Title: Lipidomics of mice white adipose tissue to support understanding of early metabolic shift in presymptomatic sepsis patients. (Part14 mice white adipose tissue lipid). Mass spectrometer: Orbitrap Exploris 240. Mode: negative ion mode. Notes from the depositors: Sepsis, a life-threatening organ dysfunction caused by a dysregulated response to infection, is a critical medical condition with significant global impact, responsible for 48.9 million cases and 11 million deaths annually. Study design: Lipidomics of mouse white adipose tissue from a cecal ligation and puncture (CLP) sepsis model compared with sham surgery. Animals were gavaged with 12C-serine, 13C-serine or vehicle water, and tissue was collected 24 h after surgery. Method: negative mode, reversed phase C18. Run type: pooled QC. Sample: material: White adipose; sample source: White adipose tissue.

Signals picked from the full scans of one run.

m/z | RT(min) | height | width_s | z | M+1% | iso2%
1190.157 | 13.24 | 3.7e6 | 12 | 1 | 68 | 47
1011.200 | 13.25 | 2.2e7 | 5 | 1 | 96 | 88
1085.129 | 13.25 | 1.0e7 | 5 | 1 | 102 | 99
1161.218 | 13.27 | 6.3e6 | 4 | 1 | 100 | 96
1025.162 | 13.39 | 1.0e8 | 6 | 1 | 99 | 98
935.111 | 13.40 | 4.3e6 | 6 | 1 | 88 | 85
1141.152 | 13.41 | 4.3e6 | 6 | 1 | 62 | 39
1139.154 | 13.41 | 3.8e6 | 6 | 1 | 91 | -
1063.137 | 13.41 | 3.5e6 | 5 | 1 | 70 | 42
951.234 | 13.42 | 2.0e7 | 3 | 1 | 85 | 76
1011.200 | 13.44 | 4.6e7 | 4 | 1 | 95 | 88
995.260 | 13.44 | 4.2e6 | 4 | 1 | 88 | 76
1079.188 | 13.45 | 7.7e6 | 6 | 1 | 90 | 91
1001.171 | 13.48 | 8.1e6 | 6 | 1 | 95 | -
968.193 | 13.49 | 8.1e7 | 4 | 1 | 55 | 23
875.145 | 13.49 | 5.5e7 | 3 | 1 | 86 | 77
1003.170 | 13.49 | 1.0e7 | 6 | 1 | 74 | 48
1102.087 | 13.49 | 4.9e6 | 5 | 1 | 65 | 43
1100.089 | 13.49 | 3.8e6 | 5 | 1 | 102 | -
1030.184 | 13.49 | 3.4e6 | 4 | 1 | 63 | 40
951.234 | 13.53 | 1.3e8 | 3 | 1 | 90 | 82
815.178 | 13.53 | 1.2e7 | 3 | 1 | 81 | 68
905.228 | 13.53 | 1.0e7 | 3 | 1 | 85 | 72
943.204 | 13.53 | 7.7e6 | 3 | 1 | 59 | 43
1019.221 | 13.53 | 7.7e6 | 3 | 1 | 88 | 74
941.205 | 13.53 | 6.8e6 | 3 | 1 | 85 | -
743.139 | 13.53 | 6.0e6 | 4 | 1 | 75 | 58
593.122 | 13.53 | 5.6e6 | 4 | - | - | -
594.123 | 13.53 | 3.5e6 | 3 | - | - | -
728.560 | 13.55 | 3.8e6 | 4 | 1 | 49 | -
965.195 | 13.57 | 1.8e8 | 4 | 1 | 91 | 86
875.145 | 13.57 | 6.5e7 | 4 | 1 | 86 | 76
803.105 | 13.57 | 1.3e7 | 4 | 1 | 72 | 63
893.155 | 13.57 | 9.0e6 | 4 | - | - | -
894.156 | 13.57 | 8.3e6 | 3 | 1 | 78 | 46
1011.200 | 13.58 | 4.7e7 | 4 | 1 | 97 | 90
857.674 | 13.60 | 1.5e7 | 5 | 1 | 58 | 16
1173.291 | 13.61 | 4.3e8 | 3 | 1 | 115 | -
223.028 | 13.61 | 1.7e8 | 3 | - | - | -
239.060 | 13.61 | 1.6e8 | 3 | - | - | -
